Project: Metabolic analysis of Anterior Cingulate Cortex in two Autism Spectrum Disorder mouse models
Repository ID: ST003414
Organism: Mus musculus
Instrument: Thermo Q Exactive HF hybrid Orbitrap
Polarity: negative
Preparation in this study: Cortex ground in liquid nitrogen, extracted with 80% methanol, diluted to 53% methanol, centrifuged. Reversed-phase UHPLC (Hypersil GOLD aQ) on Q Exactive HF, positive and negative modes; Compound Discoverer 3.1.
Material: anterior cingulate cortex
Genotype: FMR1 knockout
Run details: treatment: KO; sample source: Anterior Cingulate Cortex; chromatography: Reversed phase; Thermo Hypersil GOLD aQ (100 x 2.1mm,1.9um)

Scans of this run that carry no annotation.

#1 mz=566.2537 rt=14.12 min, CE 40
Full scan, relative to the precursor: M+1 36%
strong (>30%): 78.9592 152.9961
medium (5-30%): 137.9675 140.9561 149.0057 209.2224 239.9325 276.3246 302.3029 479.2205 520.9377

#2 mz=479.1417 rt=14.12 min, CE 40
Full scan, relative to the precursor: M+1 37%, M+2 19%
strong (>30%): 51.9705 70.8947 78.9592 86.0570 96.9604 116.9289 234.9874 302.2754 302.3153 352.2073 397.2256 435.1329 456.6990 479.1399

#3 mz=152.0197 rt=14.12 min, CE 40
strong (>30%): 132.0133 133.0095
medium (5-30%): 112.0449 152.0191

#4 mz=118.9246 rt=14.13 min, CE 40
strong (>30%): 118.9246
weak (<5%): 99.9261 101.9241

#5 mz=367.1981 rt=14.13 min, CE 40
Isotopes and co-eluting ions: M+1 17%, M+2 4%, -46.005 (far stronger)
strong (>30%): 52.1266 62.2721 71.2838 80.6245 95.1676 102.7235 157.9164 171.7388 194.2669 302.2914

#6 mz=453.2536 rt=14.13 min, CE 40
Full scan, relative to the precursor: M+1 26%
strong (>30%): 59.0141 115.9211 116.9286 302.2812
medium (5-30%): 82.0785 101.8542 114.1309 147.0322 180.8908 209.0400 393.2302

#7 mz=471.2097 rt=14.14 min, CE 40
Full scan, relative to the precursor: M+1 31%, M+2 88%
strong (>30%): 208.9772 210.9554 226.9873 363.1491 381.1620
medium (5-30%): 63.9579 139.9037 142.9260 267.1095 282.2217 471.2159

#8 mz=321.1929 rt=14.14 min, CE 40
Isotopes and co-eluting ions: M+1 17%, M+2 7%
strong (>30%): 76.9703 303.1822 321.1922
medium (5-30%): 78.9593 94.9809 150.9892 287.1511 305.1616
weak (<5%): 74.9910 93.0016 108.9965 118.9626 134.9944 136.9739 149.0100 152.9685 153.9402 161.0099 209.0956 211.1525 285.1721 304.1841

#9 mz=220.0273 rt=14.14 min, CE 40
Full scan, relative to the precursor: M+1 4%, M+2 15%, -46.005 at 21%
strong (>30%): 220.0272
medium (5-30%): 89.0024
weak (<5%): 55.0063 87.0071 88.0063 117.9290 118.9267 143.9252 202.8524

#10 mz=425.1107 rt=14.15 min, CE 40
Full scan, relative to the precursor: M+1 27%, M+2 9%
strong (>30%): 99.9262 361.1496 425.1101
medium (5-30%): 55.9248 107.9589 115.9212 183.0137 197.0279 218.9752 232.9916 302.2838 325.1856 339.1621 361.1942 361.4024

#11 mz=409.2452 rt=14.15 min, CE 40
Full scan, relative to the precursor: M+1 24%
strong (>30%): 59.0141 96.9602 182.9973
medium (5-30%): 167.8869 286.1981 302.2847 310.2488 319.8047

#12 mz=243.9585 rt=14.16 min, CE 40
strong (>30%): 141.9290 142.9253 243.9587
medium (5-30%): 143.9251
weak (<5%): 52.9282 197.1912

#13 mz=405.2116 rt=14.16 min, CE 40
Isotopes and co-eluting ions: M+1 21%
strong (>30%): 302.2919 391.1924 405.2133
medium (5-30%): 54.0574 73.9514

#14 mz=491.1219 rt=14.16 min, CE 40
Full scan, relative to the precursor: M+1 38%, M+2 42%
strong (>30%): 302.2840 321.9281 491.1219
medium (5-30%): 142.9248 149.1255 188.1019 295.8371

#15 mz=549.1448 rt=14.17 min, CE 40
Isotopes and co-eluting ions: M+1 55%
strong (>30%): 142.9253 302.3039 304.1816 549.1415
medium (5-30%): 90.0273 108.8480 129.9285 149.1206 305.1625

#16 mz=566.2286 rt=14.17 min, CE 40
strong (>30%): 66.0702 101.1385 129.9070 149.1227 171.1994 293.1558 435.2029 479.2120 509.8943 548.2168 557.5326

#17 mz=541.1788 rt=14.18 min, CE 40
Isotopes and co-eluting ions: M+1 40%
strong (>30%): 115.9210 116.9289 180.8908
medium (5-30%): 78.8694 99.9258 172.9516 302.2984 461.2213 541.1752
weak (<5%): 221.9357

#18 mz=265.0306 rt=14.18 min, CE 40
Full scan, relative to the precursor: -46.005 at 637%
strong (>30%): 133.0095
medium (5-30%): 61.0071 96.9602 131.0138 221.0244 247.0222 250.2321 265.0331

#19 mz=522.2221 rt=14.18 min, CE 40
strong (>30%): 114.1758 116.9288 199.0858 504.2085

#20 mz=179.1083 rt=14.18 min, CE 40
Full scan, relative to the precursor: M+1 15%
strong (>30%): 179.1080
medium (5-30%): 54.9785 75.0979 126.1524 162.8413 164.9835 167.9008

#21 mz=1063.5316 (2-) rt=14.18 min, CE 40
strong (>30%): 148.9644 240.5350 290.0881 385.4498 495.7462 917.4792 917.9713 1544.8708 1545.8817 1819.8633
medium (5-30%): 168.5560

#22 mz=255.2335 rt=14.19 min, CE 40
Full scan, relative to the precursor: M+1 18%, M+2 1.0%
strong (>30%): 255.2337
weak (<5%): 63.8081

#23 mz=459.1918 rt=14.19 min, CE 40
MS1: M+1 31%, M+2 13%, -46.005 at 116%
strong (>30%): 154.9478 302.2941
medium (5-30%): 56.9340 140.8525 214.9141 220.1571 270.9247 306.9429 335.7282 399.1702 423.1154 441.1280

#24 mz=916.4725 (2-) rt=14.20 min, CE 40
strong (>30%): 290.0898 916.4744
medium (5-30%): 163.0809 197.4154 233.2975 302.2902 320.2030 387.6228 560.4669 620.5214 1542.8387 1543.8625

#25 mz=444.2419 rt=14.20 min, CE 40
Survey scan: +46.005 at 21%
strong (>30%): 444.2474
medium (5-30%): 96.9600 98.9559 197.9504 220.2241
weak (<5%): 50.9719 80.9642 101.1346 110.1052 135.0418 139.9925

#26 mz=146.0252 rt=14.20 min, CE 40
strong (>30%): 146.0253
medium (5-30%): 53.5862 55.0131 56.5377 81.3568 102.7137 142.0620

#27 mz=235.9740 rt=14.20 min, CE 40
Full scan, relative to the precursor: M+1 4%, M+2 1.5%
strong (>30%): 59.0140
medium (5-30%): 191.9844
weak (<5%): 60.0174 208.9507 235.9734

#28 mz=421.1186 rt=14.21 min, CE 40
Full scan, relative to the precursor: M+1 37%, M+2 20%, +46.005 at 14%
strong (>30%): 421.1183
medium (5-30%): 99.9260 233.9120 234.9196 236.8618 237.8704 251.9227 261.9439
weak (<5%): 80.9657 115.9197 235.8914 235.9270 236.9000 239.8848 279.7613 403.1058 406.0954

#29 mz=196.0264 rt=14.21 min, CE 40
strong (>30%): 58.8965 59.0141 132.0135 133.0104 176.0206
medium (5-30%): 54.9985 57.0049 70.8960 126.1582

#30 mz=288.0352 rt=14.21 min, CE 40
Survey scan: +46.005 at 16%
strong (>30%): 288.0342
medium (5-30%): 82.9160 129.9050 160.9969 209.1912 263.2753

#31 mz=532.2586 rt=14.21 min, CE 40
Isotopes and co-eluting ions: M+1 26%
strong (>30%): 123.0571 124.8670 130.9340 277.8604 302.2875 337.0172 457.4728 514.2511

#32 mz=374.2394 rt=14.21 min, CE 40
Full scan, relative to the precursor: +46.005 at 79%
strong (>30%): 130.0179 302.2927
medium (5-30%): 101.4950 114.1746 129.4278 155.6425 168.4601

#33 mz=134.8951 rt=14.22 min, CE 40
strong (>30%): 134.8951
medium (5-30%): 99.9262
weak (<5%): 120.9772 130.1647

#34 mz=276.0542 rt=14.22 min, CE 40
strong (>30%): 130.0177 131.0140 144.0335 145.0298 232.0483 276.0562
medium (5-30%): 143.9250 158.0924 190.1852 233.0458

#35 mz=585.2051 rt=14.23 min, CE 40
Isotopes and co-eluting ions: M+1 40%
strong (>30%): 115.9212 116.9290 180.8912
medium (5-30%): 90.8632 120.1373 127.0684 343.0224 387.3937

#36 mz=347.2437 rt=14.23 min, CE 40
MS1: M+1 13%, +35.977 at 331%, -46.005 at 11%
strong (>30%): 59.0139 302.2907 318.0134

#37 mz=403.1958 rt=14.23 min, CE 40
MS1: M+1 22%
strong (>30%): 76.9701 303.1815 321.1932
medium (5-30%): 90.9738 132.9173 149.1382 258.1321 302.2982 403.2010

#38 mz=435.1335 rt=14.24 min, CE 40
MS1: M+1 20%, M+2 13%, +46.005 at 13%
strong (>30%): 237.8713 435.1329
medium (5-30%): 106.9500 200.1308 219.1425 239.7473 265.9378 302.2867 405.1183 431.7229

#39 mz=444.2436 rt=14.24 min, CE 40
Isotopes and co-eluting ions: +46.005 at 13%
strong (>30%): 444.2442
medium (5-30%): 114.1113 178.9038 302.3047

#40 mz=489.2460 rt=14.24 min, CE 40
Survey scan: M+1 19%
strong (>30%): 131.0142 302.2996 445.2435 471.2346 489.2496
medium (5-30%): 183.8165 255.8939 394.2496 446.2472

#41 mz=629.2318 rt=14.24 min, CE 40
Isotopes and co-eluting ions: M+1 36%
strong (>30%): 115.9211 116.9291 180.8908 302.2927
medium (5-30%): 120.9426 170.9487 197.9709 292.2169 310.0913 511.0698

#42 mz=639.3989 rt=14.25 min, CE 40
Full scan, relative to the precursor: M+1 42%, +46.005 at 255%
strong (>30%): 363.1487 395.1755
medium (5-30%): 85.9568 167.8584 600.4540 639.3960

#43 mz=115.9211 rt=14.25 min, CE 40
strong (>30%): 99.9261 115.9210
weak (<5%): 100.9261

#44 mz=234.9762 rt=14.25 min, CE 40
strong (>30%): 59.0140
weak (<5%): 89.9258 148.9398 174.9549 190.9868 191.9841 207.9529 234.9762

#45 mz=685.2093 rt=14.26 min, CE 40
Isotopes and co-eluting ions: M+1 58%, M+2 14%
strong (>30%): 78.9593 381.1595 625.1888
medium (5-30%): 96.9693 139.9083 152.9964 155.9030 169.9194 171.8982 208.9824 227.9237 237.2578 296.9445 301.1661 302.2828 314.9564 363.1482 487.8200 538.1487 542.5341 625.3730 661.6534

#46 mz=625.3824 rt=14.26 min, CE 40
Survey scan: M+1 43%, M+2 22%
strong (>30%): 363.1497 381.1600
medium (5-30%): 78.9593 210.9565 365.1279 625.3792
weak (<5%): 126.0135 152.9966 208.9774 221.0890 223.8934 253.1590 381.1036 449.8327

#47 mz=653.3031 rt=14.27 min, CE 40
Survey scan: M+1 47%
strong (>30%): 78.9593 653.3014
medium (5-30%): 129.8981 146.9572 149.1361 193.9427 302.2896

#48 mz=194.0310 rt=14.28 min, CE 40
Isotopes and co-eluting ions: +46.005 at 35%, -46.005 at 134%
strong (>30%): 52.9915 58.7713 90.3205 149.1275

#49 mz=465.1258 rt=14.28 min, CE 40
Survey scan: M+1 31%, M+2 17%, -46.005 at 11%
strong (>30%): 116.9289 421.1186 465.1266
medium (5-30%): 59.0140 142.9263 234.9208 251.9225 302.2876 317.1027 447.2372

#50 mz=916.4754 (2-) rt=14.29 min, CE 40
strong (>30%): 916.4739
medium (5-30%): 126.0564 152.9967 290.0907 302.2724 302.3089 325.1854 568.2763 816.5967 829.4116 1542.8353 1543.8884 1594.3828 1798.6494

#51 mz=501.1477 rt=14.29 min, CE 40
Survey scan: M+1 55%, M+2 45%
strong (>30%): 183.0129 302.2884 325.1850
medium (5-30%): 142.1272 163.1505 172.9539 349.2377 472.9428 498.1074

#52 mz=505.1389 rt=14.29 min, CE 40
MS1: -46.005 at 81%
strong (>30%): 335.9425 505.1387
medium (5-30%): 173.0056 179.9067 291.9400

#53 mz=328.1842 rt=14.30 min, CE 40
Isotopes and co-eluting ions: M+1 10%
strong (>30%): 328.1850
medium (5-30%): 185.0075 186.0113
weak (<5%): 118.8820 184.0156 243.2354 262.0833 302.2964

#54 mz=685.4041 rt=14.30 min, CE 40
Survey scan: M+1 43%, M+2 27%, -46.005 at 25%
strong (>30%): 78.9593 381.1603 625.1885
medium (5-30%): 55.9555 60.0509 60.0596 65.9064 78.8728 139.9082 152.9963 155.9029 161.8836 301.8855 302.2821 314.9563 363.1470 429.9980 625.3784

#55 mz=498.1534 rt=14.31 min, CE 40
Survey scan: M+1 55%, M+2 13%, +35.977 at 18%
strong (>30%): 302.3074 438.1305 456.1424
medium (5-30%): 58.0766 106.8573 147.0504 209.7544 240.8641 396.1189 414.1299 454.3311

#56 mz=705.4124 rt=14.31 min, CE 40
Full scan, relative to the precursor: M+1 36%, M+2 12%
strong (>30%): 96.9603 705.4131
medium (5-30%): 132.9088 360.8409 647.3754

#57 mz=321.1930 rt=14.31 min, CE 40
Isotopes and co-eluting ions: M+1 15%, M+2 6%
strong (>30%): 76.9703 303.1822 321.1927
medium (5-30%): 94.9809 150.9892 287.1509 305.1615
weak (<5%): 74.9910 93.0016 134.9942 136.9736 149.0100 152.9685 161.0104 211.1536 285.1731 304.1841

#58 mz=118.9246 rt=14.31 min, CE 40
strong (>30%): 118.9246
weak (<5%): 97.0976 99.9259 101.9243 101.9308 102.9303 108.0159

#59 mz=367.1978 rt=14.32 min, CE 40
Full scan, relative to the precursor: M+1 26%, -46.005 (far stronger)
strong (>30%): 81.0467 96.9605 198.1958 208.1487

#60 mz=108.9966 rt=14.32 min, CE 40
strong (>30%): 76.9703
medium (5-30%): 90.9857 94.9811 108.9964
weak (<5%): 60.9752 98.9433
